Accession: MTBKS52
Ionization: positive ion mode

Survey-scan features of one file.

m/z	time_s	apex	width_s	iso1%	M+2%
677.677	1042	2.3e1	3	-	-
408.354	1042	1.8e1	6	-	-
528.446	1042	1.7e1	13	-	-
571.616	1042	1.3e1	3	-	-
674.664	1042	5.5e1	4	-	-
637.632	1042	5.3e1	5	-	-
498.496	1042	4.5e1	11	-	-
629.580	1042	3.7e1	4	-	-
718.722	1042	2.8e1	5	-	-
217.106	1042	1.5e1	6	-	-
560.514	1043	6.1e1	23	-	-
666.670	1043	4.7e1	6	-	-
523.499	1043	3.2e1	7	-	-
763.512	1043	2.4e1	4	-	-
452.422	1043	2.3e1	4	-	-
147.932	1043	1.8e1	4	-	-
546.494	1043	5.4e1	11	-	-
663.652	1043	4.4e1	14	-	-
598.619	1043	3.7e1	3	-	-
558.490	1043	3.3e1	5	-	-
186.147	1043	2.2e1	5	-	-
147.936	1043	2.2e1	10	-	-
429.317	1043	1.5e1	3	-	-
770.846	1044	6.1e1	22	-	-
603.562	1044	4.5e1	6	-	-
537.917	1044	3.8e1	17	-	-
569.583	1044	3.5e1	8	-	-
677.667	1044	2.9e1	3	-	-
507.471	1044	2.5e1	6	-	-
486.502	1044	2.1e1	6	-	-
281.919	1044	1.2e1	5	-	-
485.367	1044	1.1e1	3	-	-
609.618	1044	6.3e1	6	-	-
690.687	1044	5.6e1	3	-	-
549.517	1044	4.5e1	18	-	-
129.987	1044	4.2e1	6	-	-
625.634	1044	3.6e1	4	-	-
542.551	1044	2.8e1	3	-	-
938.764	1044	2.4e1	5	-	-
1006.748	1044	2.4e1	5	-	-
